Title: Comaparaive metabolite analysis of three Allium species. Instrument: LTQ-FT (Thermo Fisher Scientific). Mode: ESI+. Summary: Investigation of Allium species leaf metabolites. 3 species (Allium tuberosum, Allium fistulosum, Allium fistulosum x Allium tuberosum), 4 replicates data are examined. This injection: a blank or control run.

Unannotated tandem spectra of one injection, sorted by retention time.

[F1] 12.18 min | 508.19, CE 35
mass/charge I
149.14      10
166.72      7
207.09      11
209.24      1
223.07      30
224.79      2
240.66      2
281.16      22
296.94      46
298.00      1
298.98      2
355.09      5
361.91      2
362.82      3
370.92      93
377.55      2
378.22      1
391.97      1
395.90      2
429.03      3
444.34      6
445.00      100
457.37      1
461.87      18
462.63      50
489.78      2
492.04      2

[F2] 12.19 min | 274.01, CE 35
mass/charge I
97.26       9
135.21      17
143.25      9
149.23      28
151.19      9
160.27      14
161.16      16
163.34      11
175.12      10
177.10      17
189.09      18
191.31      8
195.16      8
199.13      10
201.21      31
202.21      7
203.12      43
209.06      8
217.18      39
218.26      33
228.12      21
229.31      10
230.03      27
230.95      22
232.27      32
232.97      70
233.97      9
244.19      17
245.13      14
246.07      42
246.91      19
250.96      10
255.31      78
256.16      100
258.39      13
259.21      19

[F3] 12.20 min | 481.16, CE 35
mass/charge I
149.15      5
151.95      1
223.10      3
223.93      3
297.01      3
298.05      2
319.09      5
322.98      1
334.06      2
341.10      1
366.88      3
371.94      15
389.01      1
390.89      4
393.78      8
406.78      3
408.25      2
422.04      6
424.96      3
434.74      7
435.70      10
437.82      6
439.98      100
441.17      3
445.95      20
452.88      3
453.83      1
454.48      3
456.45      5
457.55      18
462.70      7
463.54      35
466.16      2
468.48      4
475.83      2
477.11      1

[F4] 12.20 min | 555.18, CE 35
mass/charge I
226.88      2
241.71      2
297.43      3
317.24      2
333.97      3
355.20      14
356.14      23
370.94      47
371.99      100
408.88      6
426.28      4
427.25      3
452.20      3
455.31      2
461.72      4
472.59      3
476.39      4
481.34      3
492.79      5
499.71      4
505.82      3
508.53      7
509.86      10
511.64      2
513.61      3
519.66      25
520.72      2
525.66      2
526.70      4
536.37      13
537.27      26
538.17      4
539.75      16
540.93      4
542.32      13
548.46      8

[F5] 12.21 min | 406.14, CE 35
mass/charge I
172.26      3
205.39      2
237.16      3
239.14      8
250.98      11
259.95      2
275.38      6
292.19      8
303.40      7
316.86      100
318.82      14
331.73      3
333.74      4
349.82      1
351.84      2
358.67      12
359.82      30
361.67      19
362.97      7
363.79      3
364.95      87
366.12      5
369.38      13
375.64      5
376.87      4
378.13      20
379.16      2
380.84      6
382.46      20
383.07      14
385.12      8
388.02      6
388.75      5
390.79      28
391.89      10
396.50      2

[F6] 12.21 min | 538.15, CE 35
mass/charge I
281.26      62
282.21      9
283.51      13
284.27      8
309.88      7
311.83      8
317.16      11
326.33      8
364.26      9
366.98      9
378.95      20
392.77      8
393.93      16
417.32      15
424.24      16
425.09      9
426.03      20
446.81      12
465.69      9
470.03      30
477.93      26
481.39      17
484.14      12
489.05      8
491.94      51
493.01      9
496.61      24
504.52      42
506.96      9
509.09      33
515.11      15
519.50      46
520.46      100
521.33      8
523.81      15
528.90      13

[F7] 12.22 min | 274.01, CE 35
mass/charge I
121.05      17
149.21      19
152.10      11
163.15      20
177.28      18
189.28      10
190.84      8
191.45      13
192.25      10
201.38      48
202.24      30
203.21      17
204.33      11
209.99      11
211.97      11
214.95      9
217.14      61
218.03      13
227.89      18
229.78      19
230.96      34
232.44      25
233.10      53
233.91      31
243.41      11
245.79      50
246.89      40
250.05      20
250.90      19
255.23      97
256.24      100
257.26      11
258.96      18
265.10      17
265.94      10
273.90      24

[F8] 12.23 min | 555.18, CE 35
mass/charge I
224.15      4
266.94      6
268.19      5
280.25      3
281.90      7
309.14      3
324.08      3
329.24      4
355.22      11
356.24      27
370.97      57
371.98      100
389.23      3
408.86      20
457.87      15
467.72      4
473.80      3
480.90      4
490.21      9
498.28      4
500.50      4
508.75      18
511.33      5
512.08      7
513.62      3
519.34      5
519.97      17
525.50      7
526.43      12
534.57      5
535.76      8
537.01      30
539.25      11
539.86      11
543.39      5
548.60      8

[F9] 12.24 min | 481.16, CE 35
mass/charge I
149.41      2
166.57      4
206.77      2
224.15      6
271.25      2
277.95      2
282.21      2
296.84      2
318.90      5
331.46      3
368.89      2
370.84      2
372.03      13
379.18      2
381.36      5
388.85      2
390.73      4
406.81      2
421.16      4
422.72      2
434.93      24
436.11      11
436.82      8
440.02      100
441.40      3
443.19      4
445.79      23
452.78      5
453.98      5
456.56      2
457.56      12
463.40      56
464.79      12
465.97      5
467.16      10
475.15      3

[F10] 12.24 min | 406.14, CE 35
mass/charge I
184.92      2
187.26      4
245.24      2
262.92      3
304.51      1
314.05      4
316.85      63
317.92      6
319.06      2
326.13      3
331.90      2
333.74      3
339.05      3
343.67      2
346.23      5
350.01      19
360.12      15
360.85      4
362.57      42
364.84      100
368.26      9
369.59      3
377.36      6
378.05      9
378.75      7
379.42      8
382.28      43
383.16      21
385.34      3
387.25      11
388.38      7
389.39      6
390.06      2
391.16      15
392.24      15
392.89      4

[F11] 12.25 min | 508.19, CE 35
mass/charge I
149.12      12
166.15      2
166.99      5
207.09      7
222.07      1
223.17      36
224.98      2
281.19      19
296.96      40
298.74      1
355.14      5
362.85      3
363.85      2
370.96      90
418.19      1
429.05      3
444.96      100
453.30      2
460.58      1
461.73      8
462.55      55
464.26      2
492.24      2
493.86      3

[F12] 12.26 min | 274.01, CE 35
mass/charge I
110.16      7
147.32      13
149.22      14
153.15      12
161.87      7
163.24      11
168.04      12
175.18      14
177.37      8
180.31      9
185.24      20
189.20      8
200.79      16
202.20      34
214.22      7
216.47      7
217.28      10
228.11      11
229.34      29
230.01      48
230.95      49
231.81      30
232.91      100
244.10      16
245.34      21
246.15      63
246.98      24
247.94      26
250.66      43
251.64      7
255.66      81
256.36      93
257.00      8
258.67      16
262.50      13
264.94      22
